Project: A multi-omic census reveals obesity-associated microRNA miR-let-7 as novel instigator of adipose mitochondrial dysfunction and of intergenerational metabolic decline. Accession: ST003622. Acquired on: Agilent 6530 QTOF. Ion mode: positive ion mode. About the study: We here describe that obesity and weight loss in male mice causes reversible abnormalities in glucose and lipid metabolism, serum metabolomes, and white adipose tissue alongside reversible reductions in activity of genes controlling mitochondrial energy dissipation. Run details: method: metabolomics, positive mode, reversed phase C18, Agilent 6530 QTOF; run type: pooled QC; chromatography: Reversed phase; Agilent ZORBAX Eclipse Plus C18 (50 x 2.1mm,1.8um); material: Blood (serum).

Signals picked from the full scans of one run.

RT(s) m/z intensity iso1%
472 435.2018 6.2e2 -
472 186.0044 5.3e2 -
474 834.4533 1.7e3 -
474 116.1069 1.1e3 -
474 570.4495 1.0e3 -
474 106.0860 7.6e2 -
474 463.2996 6.4e2 -
474 194.1466 5.4e2 -
474 1000.7036 5.3e2 -
475 790.4308 1.4e3 -
475 159.0241 1.3e3 -
475 407.2077 1.3e3 -
475 438.3723 1.3e3 -
475 836.4523 1.1e3 -
475 102.0839 9.9e2 -
475 617.9276 9.7e2 93
475 397.2411 7.8e2 -
475 371.3133 7.8e2 -
475 717.1282 5.8e2 -
475 643.4156 5.3e2 -
475 213.1098 4.9e2 -
475 401.2663 1.9e3 -
475 792.4308 1.2e3 -
475 880.4846 1.1e3 -
475 746.4153 1.0e3 -
475 343.3731 9.8e2 -
475 577.3705 8.7e2 -
475 533.3524 8.2e2 -
475 139.1209 8.1e2 -
475 408.3495 6.4e2 -
477 615.4549 1.9e3 -
477 593.4419 1.6e3 64
477 418.2996 8.2e2 -
477 978.7520 5.9e2 -
477 502.3644 5.8e2 -
477 924.0066 5.7e2 -
477 896.4838 4.8e2 -
480 195.1230 1.9e3 -
480 167.0340 1.7e3 -
480 438.3804 1.7e3 -
480 482.3987 1.3e3 -
480 256.1750 1.1e3 -
480 614.4656 1.1e3 -
480 332.2106 1.1e3 -
480 481.2474 1.1e3 -
480 370.2475 1.0e3 -
480 811.5506 1.0e3 -
480 760.5777 9.6e2 -
480 304.1745 7.6e2 -
480 978.7655 7.2e2 -
480 992.7476 7.1e2 -
480 672.4952 6.2e2 -
480 377.3222 6.0e2 -
480 309.2286 5.8e2 -
482 426.3156 1.7e3 -
482 571.4390 1.7e3 -
482 239.1497 1.2e3 -
482 664.4525 8.7e2 -
482 140.0681 7.6e2 -
482 572.4266 6.2e2 -
482 315.1758 6.1e2 -
483 313.1657 6.5e2 -
483 560.3677 6.4e2 -
483 821.5658 4.2e2 -
484 512.4053 8.5e2 -
484 411.1750 8.2e2 -
484 558.4125 7.0e2 -
484 452.2019 6.7e2 -
484 143.1290 6.4e2 -
484 695.3433 5.7e2 -
484 352.8948 1.0e3 -
484 595.9214 9.6e2 -
484 351.3299 8.2e2 -
484 862.5923 6.5e2 -
484 162.9082 5.0e2 -
484 429.3017 1.7e3 -
484 549.4144 1.1e3 -
484 333.2975 1.0e3 -
484 444.3181 9.6e2 -
484 546.3912 8.5e2 -
484 531.3773 7.9e2 -
484 374.2159 5.7e2 -
484 780.0186 5.4e2 -
485 964.7749 9.5e2 -
485 552.3953 8.9e2 -
485 551.3665 6.5e2 -
485 575.3976 5.7e2 -
485 685.4365 1.3e3 -
485 702.5260 7.8e2 -
485 639.4088 7.4e2 -
485 625.3427 6.6e2 -
485 332.2039 6.2e2 -
487 658.5064 1.1e3 -
487 471.3014 8.8e2 -
487 507.3303 6.1e2 -
487 987.7527 5.4e2 -
489 999.6997 8.7e2 -
489 626.8450 6.4e2 -
489 758.5057 6.1e2 -
489 896.8055 6.1e2 -
